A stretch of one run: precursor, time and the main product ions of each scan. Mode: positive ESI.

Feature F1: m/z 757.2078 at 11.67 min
50-100%: 117.0867,157.1181,175.1303,233.1719 | 20-50%: 99.0765,115.0714,215.1624,291.2149,445.2334,679.4619 | 5-20%: 147.0955,177.1157,186.1236,191.1273,244.1668,251.1822,263.1613,267.1666,273.2033,406.2702,407.2942,431.2587,439.7775,447.2951,487.3211,505.3338,737.4955,753.5031

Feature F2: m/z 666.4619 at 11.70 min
50-100%: 175.1287,233.1724,389.2495 | 20-50%: 117.0881,133.0812,177.1079,186.1197,215.1498,226.9495,273.1801,331.2061,409.2642,447.2910,505.3322,506.3413,563.3706,621.4254 | 5-20%: 99.0756,118.0896,157.1149,166.1249,313.1943,331.2333,409.7659,418.2875,467.3072,503.3173,564.3767

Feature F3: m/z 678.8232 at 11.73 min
50-100%: 365.1332 | 20-50%: 337.1014,366.1364 | 5-20%: 338.1060 | 0-5%: 117.0876,175.1302,226.9502,233.1728,367.1397,433.2742,447.2901,607.4039

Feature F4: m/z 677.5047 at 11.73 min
50-100%: 365.1327 | 20-50%: 337.1021 | 5-20%: 338.1057,366.1365 | 0-5%: 117.0861,175.1290,233.1701,291.2143

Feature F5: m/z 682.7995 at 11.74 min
50-100%: 337.1026,365.1334 | 20-50%: 366.1367 | 5-20%: 117.0881,175.1317,233.1708,338.1065,367.1401,682.7951 | 0-5%: 115.0717,157.1188,186.1202,197.1098,215.1436,339.1134,373.2372,389.2480,409.2664,431.2765,433.2709,438.2857,447.2920,467.3079,489.3205,505.3449,607.3961,665.4415,679.4655

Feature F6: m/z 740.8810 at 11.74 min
50-100%: 117.0862,175.1294 | 20-50%: 115.0708,157.1195,176.1347,186.1199,197.1149,206.1403,215.1448,233.1743,291.2144,405.2411,407.3004,505.3322,679.4592,737.4756 | 5-20%: 159.1371,226.9563,375.2371,389.2504,419.2593,433.2699,438.3014,447.2833,526.8559,622.4184,681.4278,695.4401

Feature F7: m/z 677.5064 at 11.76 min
50-100%: 365.1339 | 20-50%: 337.1035 | 5-20%: 338.1060,366.1373 | 0-5%: 117.0859,157.1184,175.1286,233.1719,389.2490,433.2810,505.3317

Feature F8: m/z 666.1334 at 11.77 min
50-100%: 117.0863,157.1176,175.1285,186.1187,226.9468,233.1704,389.2509,447.2885,621.4156 | 20-50%: 115.0701,244.1603,273.1850,291.2157,313.1960,380.2411,409.2620,438.7856,445.2786,467.3100,496.3308,503.3178,505.3343,563.3708,564.3752 | 5-20%: 353.0789,429.2789,438.2827,525.3478

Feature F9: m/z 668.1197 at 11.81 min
50-100%: 175.1295,389.2491,447.2886,668.1169 | 20-50%: 115.0699,117.0882,157.1192,186.1198,215.1411,226.9459,233.1709,244.1597,273.1793,331.2033,409.2619,409.7796,438.2833,458.3016,467.3094,496.3215,505.3306,554.3719,563.3700,564.3789,621.4141,622.4037 | 5-20%: 337.0981,362.9319

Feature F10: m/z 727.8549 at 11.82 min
50-100%: 117.0871,157.1172,175.1291,233.1718 | 20-50%: 115.0727,159.1369,176.1387,186.1204,215.1615,291.2190,331.2163,447.2927,561.3596,621.4092 | 5-20%: 118.0882,165.0930,226.9422,231.1566,337.1023,353.2437,405.2402,463.2845,467.3003,475.3088,504.3184,505.3359,563.3770,679.4621

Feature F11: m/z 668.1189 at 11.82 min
50-100%: 389.2525,447.2964,505.3339,563.3737,621.4166,668.1176 | 20-50%: 115.0710,117.0872,157.1166,175.1299,186.1209,215.1392,226.9488,233.1692,291.2082,313.1954,380.2427,409.2618,429.2796,438.2856,467.3107,496.3365 | 5-20%: 273.1883,342.2169,351.7221,409.7609,561.3685,622.4214

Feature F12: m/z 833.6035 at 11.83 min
50-100%: 117.0865,175.1296,233.1724 | 20-50%: 115.0711,157.1184,159.1329 | 5-20%: 118.0893,133.0795,137.1041,176.1333,191.1230,226.9514,231.1524,234.1731,243.1799,244.1657,270.7069,353.9030,371.2356,385.2434,391.2685,604.4260,637.4049,695.4548,696.4399,709.4695,726.0450,833.6031

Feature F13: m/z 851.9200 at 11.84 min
50-100%: 117.0859,157.1183,175.1298,233.1719 | 20-50%: 99.0797,115.0723,176.1337,215.1676,291.2145,851.9103 | 5-20%: 133.0819,159.1353,177.1098,186.1246,221.1342,231.1574,263.1771,331.7272,371.2423,389.2593,447.2939,470.3066,603.9194,621.4172,767.5076,848.2723,849.6202,849.9349

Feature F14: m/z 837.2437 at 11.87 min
50-100%: 157.1186,175.1301,233.1723 | 20-50%: 87.0367,117.0854,291.2140,430.9115,837.2474 | 5-20%: 99.0773,101.0930,115.0719,133.0848,197.1184,215.1413,226.9480,234.1721,239.1414,273.1805,389.2570,487.3215,541.3489,554.8887,637.4045,781.5274,795.5284,796.5390,826.5612,835.6085

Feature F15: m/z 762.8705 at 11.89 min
50-100%: 117.0875,175.1303,233.1706,679.4626,760.1730,760.5118,760.8447 | 20-50%: 115.0706,157.1187,186.1199,215.1399,273.1826,291.2104,380.2407,389.2557,409.2675,445.2332,447.2961,467.3046,496.3308,505.3315,563.3774,621.4144,737.4998,738.5013,761.1881 | 5-20%: 349.2580,525.3457

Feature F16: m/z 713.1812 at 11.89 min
50-100%: 157.1180,175.1281,233.1733 | 20-50%: 117.0874,159.1344,226.9481,291.2166 | 5-20%: 115.0676,177.1117,185.1105,186.1269,197.1145,217.1740,239.1416,349.2539,361.2193,366.1425,367.1303,386.2433,419.2573,437.2799,447.2924,487.3183,593.3841,621.4163,651.4220,695.9605,709.4935

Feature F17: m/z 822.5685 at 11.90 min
50-100%: 117.0873,175.1298 | 20-50%: 99.0744,157.1205,233.1716,822.5624 | 5-20%: 101.0910,115.0708,159.1397,195.1414,215.1612,216.1283,273.1847,291.2169,321.2241,331.2331,349.2481,374.2272,381.2401,389.2607,533.8430,556.4179,561.3640,563.3825,651.4336,709.5238,767.5126,820.5916

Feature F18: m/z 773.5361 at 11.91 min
50-100%: 117.0856,157.1165,175.1275,233.1723 | 20-50%: 99.0746,115.0702,173.0928,177.1159,247.8253,291.2139,433.2749,447.2893,505.3438,563.3737,737.4971 | 5-20%: 186.1228,195.8004,226.9505,234.1750,255.1510,283.1716,331.2057,454.2942,595.3635,628.4058,706.6346,711.4442,769.4894

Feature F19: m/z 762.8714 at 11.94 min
50-100%: 117.0873,157.1183,175.1310,233.1719,505.3368,760.1806,760.5090,760.8452 | 20-50%: 118.0871,186.1200,215.1430,234.1738,244.1628,273.1890,302.2023,389.2501,409.2656,409.7692,445.2302,447.2924,448.2954,467.8094,563.3760,621.4124,679.4547,680.4609,737.4959,761.1794

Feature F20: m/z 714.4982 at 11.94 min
50-100%: 117.0865,157.1179,175.1290,233.1706 | 20-50%: 101.0901,115.0699,206.1387,215.1416,235.1750,273.1961,291.2155,371.2392,389.2603,419.2675,453.2885,496.3186,503.3150,505.3415,511.3318,535.3445,651.4357,652.4410,665.4340,667.7894,679.4543,710.4770 | 5-20%: 179.1115,380.2420

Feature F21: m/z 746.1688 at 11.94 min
50-100%: 746.1683 | 20-50%: 99.0770,117.0860,157.1205,175.1308,197.1115,226.9514,233.1693,449.2737,621.4180,679.4592 | 5-20%: 115.0681,133.0808,158.0870,186.1208,206.1377,216.1311,253.1554,273.1856,333.1885,381.2328,409.2616,468.3011,507.3287,603.4031,681.4347,737.5096,744.1851

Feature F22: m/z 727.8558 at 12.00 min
50-100%: 117.0871,157.1198,175.1301,233.1711 | 20-50%: 115.0712,186.1210,291.2163,521.3264,579.3703,621.4067,637.4205,679.4580,695.4503 | 5-20%: 133.0820,197.1090,234.1753,244.1655,249.1674,251.1821,255.1541,331.2075,359.2167,380.2378,447.2914,463.2857,475.2997,504.3223,505.3348

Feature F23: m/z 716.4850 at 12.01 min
50-100%: 157.1204,175.1267,679.4672,716.4859 | 20-50%: 115.0720,117.0884,186.1191,215.1636,233.1699,273.1842,309.2247,361.2195,375.2281,407.3006,419.2601,427.2805,453.2892,477.3005,491.3234,535.3439,540.3541,563.3853,569.3834,621.4263,651.4268,665.4434,709.4751,714.4946

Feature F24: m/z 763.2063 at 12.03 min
50-100%: 117.0860,175.1298,215.1420,233.1704,447.2877 | 20-50%: 99.0743,115.0713,157.1171,186.1259,226.9471,273.1857,389.2503,438.2870,445.2317,467.3058,496.3263,505.3268,525.8508,563.3757,621.4186,679.4708,737.5037,760.1780,760.5140,760.8460 | 5-20%: 429.2854,525.3523,738.4995

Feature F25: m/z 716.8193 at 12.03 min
50-100%: 99.0739,117.0872,175.1290,233.1732,709.4684,716.8174 | 20-50%: 157.1170,186.1235,201.1247,215.1409,244.1645,251.1843,291.2169,302.2035,337.1042,389.2463,395.2519,395.7503,402.7570,424.2726,447.2905,453.2907,477.2997,535.3492,593.3897,621.4172,651.4230,679.4635

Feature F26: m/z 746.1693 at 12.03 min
50-100%: 99.0757,117.0865,215.1599,226.9480,233.1687,291.2117,365.1319,447.2874,579.3766,737.4969,746.1781 | 20-50%: 115.0701,157.1213,159.1314,175.1289,234.1738,255.1603,302.2009,389.2476,390.2638,391.2224,505.3364,533.8494,621.4167,681.4446,682.4517,723.4654,739.4758

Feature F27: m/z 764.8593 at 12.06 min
50-100%: 175.1288,226.9484,233.1701,438.2828,467.3104,621.4131,764.8563 | 20-50%: 117.0862,186.1211,215.1406,244.1628,380.2433,389.2517,390.2703,418.2972,438.7893,447.2939,448.2875,496.3217,496.8385,505.3455,563.3832,564.3820,622.4243,679.4667,737.4974,762.5356,762.8714

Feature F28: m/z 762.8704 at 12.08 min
50-100%: 117.0875,157.1206,175.1284,233.1702,447.2897,679.4607,737.5050 | 20-50%: 115.0698,186.1200,195.1453,215.1418,226.9509,235.1586,244.1638,291.2129,331.2085,349.2553,389.2535,409.2755,409.7647,445.2365,467.3044,496.3277,505.3364,525.3519,563.3748,621.4222,760.5150

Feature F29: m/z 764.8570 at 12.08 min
50-100%: 117.0873,157.1179,175.1298,186.1223,233.1728,337.1042,389.2501,409.2642,438.2854,447.2942,467.3094,505.3254,583.3990,679.4625,737.5057,764.8530 | 20-50%: 101.0911,115.0704,226.9476,244.1619,248.1579,291.2162,331.2319,554.3618,563.3787,621.4194,680.4519,762.8747

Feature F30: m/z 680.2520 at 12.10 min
50-100%: 365.1340 | 20-50%: 337.1023 | 5-20%: 338.1045,366.1366 | 0-5%: 367.1383

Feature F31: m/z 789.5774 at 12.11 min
50-100%: 117.0870,175.1297,233.1711 | 20-50%: 133.0829,157.1195,251.1794,445.2266,446.2284,764.5287 | 5-20%: 99.0727,115.0708,176.1343,215.1624,231.1550,244.1617,289.1984,291.2137,302.7056,311.2040,362.9243,407.3028,447.2863,463.8224,651.4330,679.4458,728.5406,764.8719,765.5214

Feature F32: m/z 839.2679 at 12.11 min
50-100%: 117.0878,175.1282 | 20-50%: 115.0707,157.1175,215.1559,233.1730,235.1599,430.9088,679.4660,835.6006,836.9218,837.2410 | 5-20%: 118.0904,226.9480,234.1727,274.1687,293.1928,362.9260,365.1352,445.2810,447.2836,453.2940,469.2970,636.4089,737.5054,796.5569,835.9202,837.5776

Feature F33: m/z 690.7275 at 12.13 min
50-100%: 175.1284,233.1706 | 20-50%: 115.0692,117.0871,137.1000,159.1310,194.1194,212.1341,215.1544,226.9521,267.1722,327.1939,349.2608,352.2157,369.2497,375.2086,419.2569,421.2430,429.2893,433.2751,447.2870,453.2914,667.7897,668.4594,677.4424,687.1322,687.4816,687.7846

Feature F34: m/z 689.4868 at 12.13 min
50-100%: 175.1297,686.7986 | 20-50%: 115.0726,117.0851,233.1727,255.1495,291.2144,313.2747,667.4503,667.7932,686.4614,687.1375 | 5-20%: 99.0758,157.1196,218.9139,226.9461,234.1662,240.2322,253.1672,263.1543,314.2759,337.0950,420.8805,446.2672,504.3223,571.0347,609.3814,687.4548

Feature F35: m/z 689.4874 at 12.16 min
50-100%: 117.0884,175.1300,687.1362,687.4716 | 20-50%: 133.0825,226.9480,667.4568 | 5-20%: 115.0740,157.1166,176.1312,216.1448,224.1466,233.1774,247.1524,283.1745,291.2127,313.2724,314.2697,349.2526,352.8928,409.2630,458.8112,469.7627,487.3071,569.3757,623.3976,686.8043,687.8235

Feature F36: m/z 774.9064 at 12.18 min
50-100%: 157.1180,175.1297,233.1719 | 20-50%: 115.0718,117.0864,133.0824,226.9490,255.1527,291.2104 | 5-20%: 99.0762,116.0722,147.0973,159.1344,197.1082,219.1510,239.1429,292.2144,331.2200,375.2367,387.2360,418.2760,419.2578,423.2955,435.2512,447.2937,504.3349,679.4700,709.4683

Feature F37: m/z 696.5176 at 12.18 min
50-100%: 117.0865,175.1310,233.1701 | 20-50%: 157.1171,161.1115,179.1134,186.1198,195.1472,197.1154,208.1361,215.1434,291.2140,313.1913,337.1025,389.2499,407.2934,433.2806,460.3044,491.3150,549.3532,607.3873,621.4145,665.4414,679.4662 | 5-20%: 81.0654,115.0729,375.2370,564.3752

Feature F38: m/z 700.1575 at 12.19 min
50-100%: 117.0867,175.1298,233.1736 | 20-50%: 99.0766,115.0717,157.1183,186.1214,197.1069,215.1416,226.9463,244.1624,389.2591,433.2798,447.2891,460.2963,467.3014,487.3238,491.3203,496.3329,505.3329,518.3418,679.4546 | 5-20%: 380.2456,409.2604,438.2856,503.3170,607.4033,621.4133

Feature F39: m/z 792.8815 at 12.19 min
50-100%: 117.0862,157.1179,175.1291,233.1744 | 20-50%: 115.0702,191.1214,420.8764,421.2403,447.2900,505.3304 | 5-20%: 99.0744,101.0903,133.0839,177.1105,232.1481,235.1593,244.1606,283.1732,297.1867,351.2029,414.2847,461.2938,535.3416,565.3658,595.3738,621.4171,665.4333,737.5034

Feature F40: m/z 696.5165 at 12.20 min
50-100%: 175.1294,233.1730 | 20-50%: 115.0734,117.0869,186.1237,215.1438,273.1809,291.2148,349.2551,447.2914,489.3085,491.3117,563.3703,607.4073,679.4637 | 5-20%: 99.0778,108.0797,157.1176,159.1334,226.9477,375.2323,389.2454,438.2840,505.3396,549.3655,621.4252,665.4336,666.4479

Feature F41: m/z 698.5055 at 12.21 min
50-100%: 117.0869,175.1304,233.1714 | 20-50%: 115.0701,157.1174,186.1201,226.9495,244.1641,273.1837,291.2189,433.2730,438.2859,447.2917,491.3189,505.3338,549.3591,563.3793,621.4155,679.4650 | 5-20%: 255.1529,375.2325,389.2511,431.2817,487.3344,496.3302,518.8574,607.4017,665.4423

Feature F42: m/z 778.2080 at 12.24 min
50-100%: 117.0883,157.1185,175.1301,233.1719 | 20-50%: 99.0772,186.1188,291.2147,505.3355,563.3831 | 5-20%: 108.0828,133.0834,173.1097,177.1129,215.1577,216.1272,234.1765,244.1685,267.1646,270.6965,309.2242,337.0980,349.2576,377.2048,433.2710,436.8033,440.2760,679.4543,709.4794

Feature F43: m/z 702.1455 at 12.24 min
50-100%: 117.0874,157.1203,702.1454 | 20-50%: 115.0714,175.1313,186.1187,226.9509,233.1733,247.8263,313.1985,331.2074,362.9270,375.2322,389.2529,409.2673,430.9080,431.2780,433.2762,438.2851,447.2955,460.3023,489.8230,491.3137,496.3338,505.3376,518.3402,549.3514,679.4538

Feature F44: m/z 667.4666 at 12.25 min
50-100%: 226.9484,233.1724,447.2896 | 20-50%: 108.0820,115.0732,117.0872,157.1171,175.1280,195.1203,216.9211,302.2061,337.1024,349.2534,362.9170,380.7433,429.2783,438.2860,503.3222,511.5643,578.3607,621.4205,643.4002 | 5-20%: 177.1222,186.1231,270.9764,336.2086,365.1206,488.3383

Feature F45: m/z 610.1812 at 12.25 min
50-100%: 337.1028,355.0663 | 20-50%: 226.9506,299.0620,356.0685 | 5-20%: 115.0719,133.0826,157.1194,158.9614,167.0516,221.0797,239.0912,241.0853,282.9261,336.9367,338.1115,357.0656,365.1271,373.0808,380.4069,389.2543,408.9473,415.0370,424.7490,462.4164,467.8167,595.3508,607.4048

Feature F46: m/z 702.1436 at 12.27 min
50-100%: 117.0863,175.1303,226.9468,233.1733,447.2916,702.1482 | 20-50%: 115.0705,157.1176,215.1582,277.1976,331.2078,362.9223,365.1337,375.2333,430.9107,433.2762,460.2989,491.3146,518.3373,563.3753,564.3646,621.4146,665.4382 | 5-20%: 247.8286,266.1807,467.8123,495.8141,607.4014

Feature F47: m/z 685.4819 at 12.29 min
50-100%: 233.1716,447.2932,505.3313,679.4568 | 20-50%: 115.0710,117.0875,157.1166,175.1308,186.1195,244.1648,273.1855,291.2168,302.2044,389.2476,409.2719,438.2848,448.2928,467.3028,496.3262,506.3427,525.3509,563.3750,564.3799,583.3942,621.4182 | 5-20%: 166.1237,554.8723,682.4768

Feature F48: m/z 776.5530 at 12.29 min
50-100%: 117.0863,157.1183,175.1283,233.1728 | 20-50%: 115.0720,176.1309,226.9490,291.2166,447.2894 | 5-20%: 99.0762,244.1597,302.2094,349.2588,420.2719,488.3329,491.3209,493.2981,505.3443,549.3508,551.3558,579.3651,604.4197,621.4122,679.4571,681.4572,706.6320,737.5162,776.5593

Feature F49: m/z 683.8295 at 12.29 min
50-100%: 175.1299,233.1722,365.1352,366.1374,447.2883 | 20-50%: 117.0868,157.1185,186.1178,337.1004,338.1075,367.1411,389.2498,505.3306,563.3798,621.4133,679.4573 | 5-20%: 115.0699,137.1023,215.1438,234.1747,371.2361,390.2537,438.2853,467.3060,483.3466,496.3374,525.3470,680.4569

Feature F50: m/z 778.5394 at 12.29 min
50-100%: 117.0870,175.1284,233.1718 | 20-50%: 115.0705,133.0804,157.1163,273.1821,291.2178,465.3373,548.8577,737.5032 | 5-20%: 151.0826,177.1121,206.1361,215.1362,226.9456,231.1529,239.1449,244.1634,245.1467,255.1571,274.1752,377.2126,493.8341,609.3767,665.4521,725.4543,753.4924

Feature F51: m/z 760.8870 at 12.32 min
50-100%: 117.0872,157.1188,175.1295,233.1731,291.2127 | 20-50%: 115.0711,159.1371,186.1219,244.1624,273.1877,445.2328,447.2916,467.3106,563.3765,621.4202,679.4515,737.4974 | 5-20%: 99.0755,215.1433,293.1990,331.2200,389.2462,391.2301,409.2772,438.7842,496.3340,583.3886,738.5180

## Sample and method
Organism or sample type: Mus musculus
Mass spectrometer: maXis
Preparation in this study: Feces extracted overnight in 70:30 methanol-water, homogenized; C18 HPLC or UPLC with water-acetonitrile 0.1% formic acid gradient; Bruker maXis qTOF, positive-ion data-dependent MS/MS.
Run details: strain: C57BL/6NHsd; material: feces
Dataset: Letrozole Treated Mice Fecal Metabolome
